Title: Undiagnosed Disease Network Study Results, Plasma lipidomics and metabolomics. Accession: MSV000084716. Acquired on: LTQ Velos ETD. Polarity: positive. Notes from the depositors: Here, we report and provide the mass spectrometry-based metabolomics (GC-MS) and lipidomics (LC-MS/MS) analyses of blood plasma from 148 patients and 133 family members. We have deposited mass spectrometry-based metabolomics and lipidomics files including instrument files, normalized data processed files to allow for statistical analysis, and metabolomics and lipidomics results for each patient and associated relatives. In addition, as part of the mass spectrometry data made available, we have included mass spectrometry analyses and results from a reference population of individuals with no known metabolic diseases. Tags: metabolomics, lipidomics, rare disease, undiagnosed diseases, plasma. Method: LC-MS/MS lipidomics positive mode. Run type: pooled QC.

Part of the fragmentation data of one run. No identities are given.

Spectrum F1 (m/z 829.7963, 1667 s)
{738.6317, 7}, {597.1948, 6}, {573.4742, 10}, {572.7373, 6}, {570.5480, 100}, {544.2284, 5}, {523.4722, 41}, {490.5235, 6},
{481.9994, 7}, {442.8586, 7}, {293.7239, 6}, {272.2962, 8}, {225.2223, 7}, {120.0796, 7}, {104.0143, 6}, {95.0854, 10},
{94.0703, 6}

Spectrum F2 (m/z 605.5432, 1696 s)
{548.6297, 7}, {531.5887, 6}, {530.6098, 24}, {529.6760, 3}, {512.5858, 5}, {341.3585, 8}, {340.3508, 21}, {339.3760, 18},
{323.3602, 5}, {322.3307, 15}, {321.3661, 18}, {320.3358, 6}, {319.3723, 5}, {267.3020, 13}, {266.2960, 77}, {265.3151, 100},
{263.3284, 5}, {153.1812, 3}, {150.1825, 4}, {149.1855, 10}, {136.1786, 5}, {135.1728, 12}

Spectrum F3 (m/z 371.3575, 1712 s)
{314.3223, 22}, {288.2983, 55}, {274.2978, 49}, {260.2443, 67}, {259.2842, 34}, {258.2434, 56}, {257.2644, 26}, {248.2634, 19},
{245.2635, 19}, {244.2379, 100}, {243.2231, 44}, {234.2591, 32}, {233.2592, 21}, {230.2367, 34}, {229.2299, 20}, {216.2025, 45},
{204.1837, 31}, {203.1900, 30}, {190.1834, 30}, {176.1829, 28}, {175.1737, 28}, {162.1574, 33}, {161.1588, 33}, {150.1639, 22},
{148.1606, 25}, {147.1536, 34}, {136.1187, 20}, {135.1126, 28}

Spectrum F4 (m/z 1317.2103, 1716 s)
{1300.2057, 100}, {1299.2687, 97}, {1298.1500, 57}, {1271.6595, 14}, {1270.2240, 7}, {1266.4255, 14}, {1265.2366, 3}, {1260.6624, 4},
{1259.7006, 8}, {1257.9827, 4}, {1256.5332, 16}, {1252.0487, 6}, {1231.3721, 3}, {1226.0599, 4}, {1186.2262, 11}, {1104.2134, 9},
{1092.1289, 8}, {948.9199, 4}, {944.9350, 5}, {769.6932, 10}, {668.6271, 9}, {579.4827, 6}, {563.5314, 9}, {432.2936, 7},
{361.1808, 8}

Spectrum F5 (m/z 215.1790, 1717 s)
{198.0600, 4}, {187.1907, 77}, {173.1598, 64}, {159.1013, 100}, {135.1617, 21}, {133.0515, 80}, {131.1356, 27}, {121.1131, 37},
{107.1396, 25}, {105.1200, 29}, {95.1035, 20}, {81.0913, 12}

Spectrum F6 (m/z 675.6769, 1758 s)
{369.3638, 4}, {307.2673, 30}, {306.2733, 100}, {305.2624, 97}

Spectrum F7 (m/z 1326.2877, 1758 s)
{1298.1558, 16}, {1296.8547, 48}, {1295.2550, 32}, {1284.8149, 4}, {1278.4036, 24}, {1276.2645, 4}, {1271.3840, 26}, {1269.3132, 17},
{1267.8156, 5}, {1266.1299, 22}, {1262.7313, 9}, {1248.9567, 35}, {1228.1636, 6}, {1212.1375, 17}, {1179.7449, 10}, {1152.9016, 13},
{1040.9570, 10}, {941.4767, 17}, {912.9626, 10}, {809.8123, 11}, {718.6667, 26}, {675.6161, 46}, {674.7131, 100}, {673.7443, 46},
{667.0330, 18}, {647.5485, 25}

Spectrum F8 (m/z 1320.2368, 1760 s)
{1320.2271, 100}, {1302.9130, 72}, {1301.3202, 13}, {1295.3995, 8}, {1279.3805, 11}, {1275.1415, 4}, {1273.6991, 19}, {1272.4883, 12},
{1268.0160, 6}, {1267.1169, 31}, {1259.9822, 3}, {1245.9659, 14}, {1230.4391, 25}, {1190.3711, 17}, {1132.8210, 13}, {1101.1346, 15},
{1050.0696, 23}, {1036.2015, 28}, {1032.7100, 6}, {972.5027, 12}, {952.3963, 6}, {938.2725, 9}, {780.7809, 7}, {541.4317, 4},
{470.4144, 17}, {395.1470, 9}

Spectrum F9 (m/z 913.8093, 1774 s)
{656.6507, 15}, {655.6539, 6}, {631.4953, 5}, {630.5500, 52}, {629.5885, 36}, {628.7191, 100}, {627.9202, 66}, {608.6937, 6},
{607.6935, 4}, {606.6803, 12}, {605.6509, 6}, {600.5994, 11}, {599.5886, 5}

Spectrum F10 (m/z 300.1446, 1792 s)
{283.1476, 100}, {282.2794, 100}, {281.2729, 10}, {265.2595, 3}, {264.3144, 7}, {256.2347, 8}, {253.1491, 3}, {242.1914, 11},
{241.2763, 15}, {240.2053, 15}, {237.2955, 5}, {226.1327, 5}, {223.2555, 6}, {211.1789, 4}, {200.0772, 33}, {199.1760, 61},
{194.2103, 4}, {143.1430, 3}, {127.1654, 3}, {111.1224, 5}

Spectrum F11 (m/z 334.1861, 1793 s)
{317.1648, 80}, {316.2238, 100}, {299.3274, 19}, {293.1735, 6}, {289.1543, 6}, {288.1084, 10}, {278.1600, 7}, {276.2458, 15},
{275.1342, 7}, {274.2153, 24}, {271.3152, 12}, {249.0737, 13}, {222.1424, 7}, {221.2822, 6}, {215.2006, 69}, {203.2570, 12},
{183.1446, 6}, {171.1325, 17}, {169.1145, 14}, {157.1101, 12}, {151.1080, 7}, {141.0798, 7}, {139.1832, 10}, {115.1185, 12},
{111.1412, 7}, {105.1292, 7}, {101.1241, 16}, {99.0901, 6}

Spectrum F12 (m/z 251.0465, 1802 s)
{234.2638, 4}, {233.1343, 100}, {232.1410, 7}, {223.2589, 4}, {215.2390, 30}, {209.1746, 23}, {207.2456, 5}, {205.2343, 10},
{195.1898, 8}, {193.1580, 16}, {191.1857, 17}, {190.1118, 3}, {181.1986, 4}, {175.1382, 49}, {163.1332, 7}, {159.1822, 4},
{155.1874, 3}, {153.1226, 5}, {151.1326, 5}, {147.1534, 4}, {123.1373, 21}, {121.1395, 5}, {119.1420, 3}, {117.0953, 22},
{59.0568, 9}

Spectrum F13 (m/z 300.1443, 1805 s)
{283.2785, 100}, {282.2180, 73}, {273.2894, 5}, {272.1771, 7}, {268.3369, 5}, {264.9703, 4}, {263.8043, 5}, {258.2233, 6},
{257.2203, 3}, {254.2343, 11}, {244.0917, 3}, {243.2016, 7}, {242.2429, 7}, {240.2468, 12}, {237.0291, 5}, {211.2025, 4},
{200.1368, 30}, {199.0674, 50}, {186.1564, 3}, {183.1696, 4}, {111.1292, 4}, {84.1200, 4}

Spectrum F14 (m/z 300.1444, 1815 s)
{283.1694, 100}, {282.2709, 74}, {272.3177, 5}, {268.3105, 4}, {265.1876, 10}, {264.2670, 12}, {258.1770, 20}, {257.1271, 4},
{256.1160, 3}, {255.2373, 5}, {254.2500, 16}, {244.1440, 11}, {242.0997, 7}, {241.1651, 8}, {240.1001, 20}, {239.1743, 5},
{237.1575, 5}, {226.1389, 6}, {215.0890, 3}, {212.2218, 3}, {200.0589, 33}, {199.0286, 74}, {184.1919, 6}, {169.0844, 4},
{114.0840, 3}, {111.1435, 3}

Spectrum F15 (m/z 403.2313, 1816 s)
{385.2503, 10}, {384.4052, 4}, {361.2781, 3}, {329.0998, 22}, {284.2621, 23}, {283.2882, 100}

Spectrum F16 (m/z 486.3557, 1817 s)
{435.1625, 50}, {401.2328, 55}, {384.7053, 48}, {343.1374, 56}, {329.1726, 99}, {320.2966, 49}, {311.2944, 84}, {283.2639, 100},
{255.2337, 85}, {187.1358, 44}, {164.0419, 47}, {123.1233, 41}, {106.0502, 66}

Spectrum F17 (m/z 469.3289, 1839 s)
{452.3467, 48}, {451.3294, 100}, {450.3782, 11}, {433.2182, 7}, {427.3699, 8}, {425.3173, 3}, {423.1359, 7}, {411.3120, 8},
{409.2301, 25}, {408.3892, 6}, {387.1854, 4}, {381.2276, 10}, {369.2481, 3}, {365.3479, 4}, {353.2471, 3}, {339.1130, 8},
{337.2604, 4}, {329.1846, 38}, {297.2251, 3}, {267.1937, 4}, {251.1039, 3}, {239.0296, 5}, {237.2209, 4}, {225.2038, 4},
{223.1384, 4}, {213.1090, 7}, {209.1096, 3}, {170.9892, 3}

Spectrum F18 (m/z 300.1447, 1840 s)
{283.2113, 100}, {282.1747, 80}, {281.3011, 7}, {273.2798, 4}, {272.3116, 6}, {265.2338, 7}, {264.1831, 13}, {259.1501, 5},
{257.7957, 14}, {256.1232, 5}, {254.2657, 24}, {243.1305, 4}, {242.1518, 6}, {241.1708, 9}, {240.2892, 26}, {226.1140, 8},
{225.2162, 11}, {215.2025, 4}, {211.1796, 6}, {200.1455, 42}, {199.0551, 65}, {193.1114, 5}, {188.1026, 4}, {181.2137, 4},
{168.2203, 3}, {134.0113, 4}, {123.1269, 5}, {109.0779, 3}

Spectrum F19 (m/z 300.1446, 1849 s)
{283.1905, 100}, {282.1932, 76}, {281.3154, 14}, {272.0671, 3}, {265.0147, 6}, {264.1015, 4}, {258.2558, 7}, {257.1642, 4},
{256.2354, 5}, {255.0182, 8}, {254.1496, 9}, {243.2570, 7}, {242.2313, 12}, {241.2188, 9}, {240.2392, 15}, {239.2488, 4},
{226.1247, 6}, {225.1745, 6}, {223.0929, 4}, {211.1805, 5}, {200.0919, 26}, {199.0629, 47}, {165.1440, 3}, {142.9118, 4},
{100.1031, 3}

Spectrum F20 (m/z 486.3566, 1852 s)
{417.0559, 56}, {343.1262, 54}, {329.1693, 57}, {283.2628, 100}, {281.1343, 61}, {255.2330, 76}, {182.1623, 43}, {152.8664, 56}

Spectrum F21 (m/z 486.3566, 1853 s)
{478.0816, 6}, {477.3614, 4}, {469.3164, 53}, {468.3876, 38}, {467.4565, 14}, {459.3828, 4}, {451.3070, 8}, {450.3014, 6},
{443.5230, 4}, {442.4310, 6}, {440.2478, 6}, {428.2750, 12}, {427.2990, 3}, {426.3289, 14}, {423.2082, 4}, {413.4847, 5},
{409.3147, 3}, {401.1953, 14}, {399.2915, 100}, {398.2730, 8}, {372.3641, 3}, {370.3000, 4}, {368.3978, 3}, {345.3889, 3},
{343.2090, 4}, {325.2158, 3}, {283.3426, 5}, {255.2604, 6}

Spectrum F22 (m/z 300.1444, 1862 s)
{283.1471, 100}, {282.2794, 82}, {281.2426, 5}, {273.2747, 7}, {272.1895, 10}, {265.1718, 5}, {264.2521, 5}, {259.0974, 4},
{258.2018, 13}, {257.2577, 5}, {256.2364, 8}, {255.2311, 5}, {254.2021, 22}, {242.1376, 8}, {240.2310, 24}, {239.1793, 8},
{238.1538, 4}, {227.0830, 4}, {226.2087, 4}, {225.1535, 6}, {211.1941, 5}, {200.1416, 32}, {199.1180, 67}, {193.1617, 6},
{168.1835, 5}, {137.1779, 8}, {123.0616, 4}, {99.1389, 4}

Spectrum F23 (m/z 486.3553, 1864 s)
{464.9748, 30}, {329.1764, 47}, {322.8933, 34}, {294.0001, 30}, {283.2616, 100}, {281.7364, 28}, {271.8145, 32}, {242.2133, 34},
{162.8639, 28}, {106.0494, 37}, {101.9503, 30}

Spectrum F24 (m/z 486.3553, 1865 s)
{477.5473, 8}, {469.9686, 3}, {469.2874, 51}, {468.3150, 52}, {467.3517, 9}, {451.3414, 12}, {450.1306, 9}, {442.2658, 5},
{441.4766, 5}, {440.4149, 7}, {429.9492, 4}, {428.3517, 9}, {427.3866, 4}, {426.2729, 23}, {425.4214, 3}, {423.3237, 7},
{411.9062, 5}, {409.2045, 4}, {404.0333, 3}, {401.1547, 22}, {399.2382, 100}, {398.3186, 7}, {367.2281, 8}, {355.3041, 6},
{343.2470, 4}, {337.3371, 4}, {311.2821, 5}, {283.2237, 7}

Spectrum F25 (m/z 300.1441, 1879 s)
{283.1460, 100}, {282.2612, 78}, {276.9597, 4}, {273.1048, 4}, {272.2789, 3}, {268.1013, 6}, {265.1650, 12}, {264.1923, 9},
{259.0681, 5}, {258.3207, 12}, {257.1535, 4}, {256.2037, 5}, {254.2100, 19}, {244.2062, 6}, {242.0770, 11}, {241.2082, 4},
{240.2231, 23}, {226.2241, 5}, {215.0825, 4}, {212.1816, 7}, {200.1287, 35}, {199.1389, 64}, {194.1911, 4}, {186.1656, 3},
{137.1342, 4}, {124.1387, 4}, {123.1647, 4}, {95.1244, 4}

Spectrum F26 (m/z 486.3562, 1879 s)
{444.4270, 58}, {358.0826, 53}, {343.1257, 74}, {340.3587, 53}, {283.2663, 85}, {281.1344, 69}, {265.1396, 64}, {255.2316, 100},
{246.1143, 51}, {239.2239, 53}, {123.0408, 68}, {99.0436, 67}, {90.1130, 59}

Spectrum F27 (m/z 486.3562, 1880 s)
{477.8636, 4}, {469.2528, 66}, {468.2577, 58}, {451.3593, 7}, {450.3342, 7}, {444.2918, 5}, {442.3807, 4}, {441.3172, 4},
{428.3295, 14}, {427.3810, 7}, {426.3987, 16}, {424.6797, 3}, {404.1511, 4}, {401.2988, 14}, {400.3453, 4}, {399.2903, 100},
{398.4673, 5}, {396.1265, 4}, {365.2387, 3}, {354.3502, 5}, {329.2929, 3}, {269.1574, 3}, {255.1331, 4}, {219.1413, 3}

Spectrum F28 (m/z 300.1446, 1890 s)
{283.1923, 91}, {282.1262, 100}, {277.1191, 5}, {273.3407, 8}, {265.2729, 7}, {264.1674, 8}, {263.2736, 4}, {259.0328, 12},
{258.2358, 9}, {257.2573, 8}, {256.2456, 10}, {254.2683, 4}, {253.3027, 7}, {244.3050, 7}, {242.2396, 8}, {241.2179, 9},
{240.2744, 26}, {239.0894, 7}, {237.1880, 8}, {225.2184, 9}, {215.1427, 4}, {200.1378, 41}, {199.1538, 60}, {198.0720, 4},
{157.1624, 3}, {137.0948, 5}, {128.1116, 7}, {97.1338, 4}

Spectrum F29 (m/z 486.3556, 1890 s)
{475.3958, 51}, {343.1285, 55}, {311.2925, 56}, {283.2619, 100}, {281.1367, 48}, {255.2276, 55}, {210.0814, 50}, {182.0463, 37},
{123.0411, 50}, {108.1112, 40}

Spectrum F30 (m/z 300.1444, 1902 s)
{283.1427, 100}, {282.1711, 68}, {281.3102, 8}, {265.2248, 6}, {264.2023, 9}, {259.0557, 4}, {258.1524, 9}, {256.1841, 8},
{255.2105, 6}, {254.2692, 7}, {253.2367, 4}, {244.1039, 4}, {243.0633, 10}, {242.0556, 4}, {240.9341, 5}, {240.1617, 14},
{215.0997, 4}, {212.1065, 3}, {211.1966, 4}, {200.0927, 16}, {199.0917, 61}, {171.1329, 3}, {169.9848, 3}, {168.1350, 3},
{156.0566, 3}, {111.1048, 3}

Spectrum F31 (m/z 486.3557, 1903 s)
{351.9498, 44}, {351.1828, 47}, {343.1299, 55}, {338.1080, 43}, {329.1741, 77}, {311.2984, 64}, {294.0158, 43}, {283.2664, 100},
{269.8412, 50}, {265.1413, 61}, {252.7641, 45}, {174.1109, 45}, {131.8996, 50}, {123.0420, 58}, {118.9801, 45}, {115.8717, 37},
{106.0499, 53}, {91.0975, 40}

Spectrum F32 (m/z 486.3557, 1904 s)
{469.3428, 49}, {468.3560, 41}, {467.4474, 11}, {458.5581, 3}, {451.3625, 12}, {450.4592, 4}, {449.7492, 4}, {442.3093, 4},
{440.4768, 4}, {428.3226, 13}, {427.2190, 5}, {426.1933, 13}, {425.3850, 4}, {423.4492, 3}, {401.1135, 21}, {399.3688, 100},
{398.3518, 3}, {397.3405, 3}, {396.2388, 4}, {337.3283, 3}, {255.2749, 3}

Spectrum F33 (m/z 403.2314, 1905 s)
{386.2739, 3}, {385.2905, 10}, {384.3004, 4}, {329.1372, 25}, {284.2814, 22}, {283.2896, 100}

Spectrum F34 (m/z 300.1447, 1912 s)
{283.2367, 100}, {282.2164, 64}, {268.2414, 4}, {265.1293, 10}, {264.1708, 8}, {258.1028, 9}, {256.1649, 3}, {255.1801, 5},
{254.1770, 11}, {244.2152, 8}, {243.0573, 6}, {242.0941, 8}, {240.2030, 15}, {227.2596, 5}, {224.1023, 5}, {215.1440, 4},
{212.1640, 3}, {211.1768, 4}, {200.1035, 20}, {199.0838, 62}, {195.1490, 3}, {169.0630, 6}, {132.1185, 4}

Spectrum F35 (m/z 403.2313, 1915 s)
{385.2948, 11}, {384.2517, 5}, {361.3345, 3}, {343.1573, 4}, {329.1205, 25}, {284.2842, 21}, {283.2911, 100}

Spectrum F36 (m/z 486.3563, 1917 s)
{469.3264, 51}, {468.4286, 53}, {467.4934, 11}, {451.2851, 12}, {450.3851, 7}, {443.3029, 5}, {442.4086, 5}, {441.5422, 4},
{440.3788, 5}, {428.2893, 15}, {427.3123, 5}, {426.3026, 14}, {425.4057, 4}, {423.2227, 5}, {412.3289, 6}, {404.2938, 3},
{401.3000, 19}, {400.0414, 4}, {399.2881, 100}, {398.2346, 6}, {396.2388, 5}, {382.8318, 3}, {330.8786, 4}, {329.2907, 3}

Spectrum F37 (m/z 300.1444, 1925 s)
{283.1583, 100}, {282.1767, 84}, {281.2414, 6}, {273.2908, 5}, {272.0205, 7}, {268.3082, 3}, {265.2399, 3}, {264.2238, 7},
{259.2433, 3}, {258.2670, 8}, {256.1899, 3}, {255.2328, 3}, {254.3034, 11}, {243.0346, 10}, {242.0960, 5}, {241.0633, 5},
{240.1855, 11}, {239.2376, 7}, {236.9965, 3}, {226.1370, 4}, {215.0871, 4}, {212.1408, 3}, {211.1491, 5}, {210.1523, 4},
{200.1134, 36}, {199.0502, 47}, {170.1434, 3}, {168.1646, 5}

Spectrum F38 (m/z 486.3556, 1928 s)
{363.9091, 68}, {346.8255, 54}, {343.1269, 100}, {338.7105, 55}, {329.1754, 90}, {310.8280, 54}, {283.2631, 100}, {256.9752, 53},
{212.0806, 51}, {210.8776, 58}, {180.8865, 62}, {151.8150, 54}, {131.9059, 52}

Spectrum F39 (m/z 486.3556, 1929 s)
{477.3126, 7}, {469.3004, 51}, {468.3239, 52}, {467.5015, 8}, {451.2563, 11}, {450.3181, 6}, {443.3943, 4}, {442.3153, 3},
{441.4647, 6}, {428.0743, 15}, {426.2116, 12}, {425.2778, 5}, {423.0445, 7}, {412.3290, 4}, {401.0601, 24}, {399.2750, 100},
{398.2437, 8}, {397.4143, 5}, {367.3643, 4}, {337.3022, 4}, {329.2095, 4}, {311.1727, 4}, {283.1521, 4}, {223.1398, 3},
{210.1986, 3}

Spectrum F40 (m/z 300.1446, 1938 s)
{283.1526, 100}, {282.2875, 71}, {281.3269, 12}, {272.1729, 4}, {268.3240, 7}, {265.2711, 8}, {264.3162, 9}, {258.1963, 22},
{256.1997, 9}, {244.1641, 4}, {242.2561, 6}, {241.1178, 11}, {240.2289, 18}, {239.2616, 6}, {238.1769, 5}, {237.2493, 6},
{226.1440, 4}, {225.2790, 8}, {223.2091, 4}, {218.2145, 5}, {216.2033, 5}, {210.2680, 6}, {200.1680, 33}, {199.1118, 69},
{193.2259, 4}, {184.1489, 5}, {143.0402, 5}, {137.1189, 5}

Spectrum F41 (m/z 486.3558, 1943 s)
{420.1208, 43}, {343.2157, 58}, {329.1707, 100}, {311.2956, 83}, {292.0977, 41}, {284.1581, 45}, {283.2593, 88}, {255.2312, 58},
{123.0415, 60}, {103.9101, 45}

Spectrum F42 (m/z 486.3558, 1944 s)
{477.5772, 8}, {469.9636, 4}, {469.2630, 53}, {468.3470, 50}, {459.4331, 3}, {458.4558, 4}, {451.3555, 7}, {450.3110, 5},
{444.2813, 5}, {442.2864, 5}, {441.3405, 4}, {440.4984, 4}, {428.1399, 12}, {426.2618, 18}, {412.2668, 5}, {411.2337, 4},
{401.1725, 16}, {400.1315, 6}, {399.2444, 100}, {398.1925, 6}, {382.3393, 4}, {367.4265, 7}, {356.2618, 4}, {329.1397, 4},
{313.2739, 4}, {311.2651, 5}, {283.2426, 5}, {253.1160, 3}

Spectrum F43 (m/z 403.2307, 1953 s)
{384.2288, 6}, {284.2670, 22}, {283.2637, 100}

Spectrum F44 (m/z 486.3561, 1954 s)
{471.3875, 54}, {343.1296, 68}, {329.1754, 76}, {324.0906, 46}, {316.7958, 41}, {313.9249, 47}, {283.2633, 100}, {275.0897, 48},
{255.2321, 64}, {215.8611, 48}, {152.1887, 49}, {101.0621, 50}

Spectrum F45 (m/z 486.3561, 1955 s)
{478.0091, 8}, {477.3518, 5}, {469.3362, 44}, {468.4164, 58}, {467.4310, 10}, {451.2714, 19}, {450.2115, 6}, {445.1142, 3},
{442.1513, 5}, {441.2705, 6}, {428.2183, 11}, {427.3167, 5}, {426.3124, 16}, {425.4657, 4}, {423.3596, 3}, {412.3575, 3},
{409.2856, 4}, {401.2900, 13}, {400.6622, 5}, {399.2895, 100}, {397.3901, 3}, {367.4049, 4}, {365.2245, 3}, {360.2467, 3},
{356.2602, 3}, {355.3779, 3}, {312.3206, 4}, {283.2531, 6}

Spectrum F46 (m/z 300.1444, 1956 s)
{283.1805, 100}, {282.1251, 80}, {272.3076, 5}, {268.3192, 4}, {265.2902, 7}, {259.0945, 5}, {258.2730, 20}, {257.2283, 3},
{255.2601, 4}, {254.2254, 12}, {253.3051, 4}, {244.2277, 4}, {242.0553, 13}, {241.2558, 3}, {225.2024, 5}, {223.1895, 4},
{222.2812, 5}, {218.2137, 4}, {215.2373, 6}, {212.2028, 5}, {200.0873, 31}, {199.0676, 52}, {186.2351, 3}, {173.9519, 3},
{171.2080, 3}, {168.1979, 4}, {153.0458, 5}

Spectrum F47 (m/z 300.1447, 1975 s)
{283.1381, 100}, {282.2218, 99}, {272.2592, 4}, {268.2295, 3}, {265.2499, 13}, {264.0919, 9}, {259.1210, 10}, {258.2434, 5},
{257.2095, 5}, {256.3130, 6}, {255.3025, 5}, {254.2067, 14}, {253.1883, 3}, {244.1042, 4}, {241.0935, 6}, {240.1790, 18},
{212.1181, 8}, {211.2565, 6}, {205.1797, 3}, {200.0774, 26}, {199.1374, 61}, {198.1977, 3}, {187.1762, 4}, {186.2404, 5},
{168.1715, 3}

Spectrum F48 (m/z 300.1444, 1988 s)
{283.1421, 95}, {282.2198, 100}, {281.2671, 11}, {273.1970, 4}, {268.3314, 7}, {265.2766, 7}, {264.1225, 12}, {258.1129, 16},
{257.0652, 9}, {255.1010, 7}, {254.1919, 17}, {253.3028, 5}, {244.0878, 4}, {243.1360, 8}, {241.9354, 11}, {241.0310, 5},
{240.0815, 20}, {239.0780, 9}, {237.2302, 8}, {217.1547, 4}, {214.2258, 5}, {211.2319, 7}, {200.1390, 44}, {199.0258, 70},
{169.2003, 6}, {168.1725, 7}, {130.0578, 4}, {123.1268, 7}

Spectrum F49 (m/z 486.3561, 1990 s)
{477.8488, 40}, {437.0212, 32}, {388.8961, 37}, {363.8922, 38}, {343.2191, 45}, {343.1340, 64}, {331.1446, 34}, {329.1711, 56},
{324.1333, 34}, {311.2938, 41}, {301.8583, 37}, {297.1349, 33}, {283.2641, 100}, {255.2324, 55}, {198.0689, 35}, {162.0409, 31},
{135.0960, 31}, {133.0865, 35}

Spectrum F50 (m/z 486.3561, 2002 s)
{455.8929, 38}, {425.1984, 42}, {403.4364, 42}, {401.2755, 48}, {348.2347, 36}, {348.1996, 36}, {329.1781, 60}, {311.2911, 56},
{294.0858, 42}, {283.2640, 100}, {226.8101, 41}, {179.0982, 38}, {170.0236, 38}, {123.0842, 38}, {123.0401, 42}, {106.0494, 48}

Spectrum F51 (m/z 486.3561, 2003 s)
{477.7619, 3}, {469.3729, 49}, {468.4044, 42}, {467.6760, 18}, {458.3418, 3}, {451.3360, 17}, {450.2583, 7}, {444.2526, 3},
{441.3019, 5}, {440.4230, 7}, {432.7659, 3}, {428.2155, 9}, {427.3675, 5}, {426.2181, 13}, {425.4234, 6}, {423.3689, 6},
{412.3146, 3}, {401.2448, 12}, {400.3589, 3}, {399.2816, 100}, {398.3310, 10}, {396.2800, 4}, {371.3495, 3}, {356.2352, 5},
{355.2411, 4}, {311.2873, 6}, {123.1090, 3}
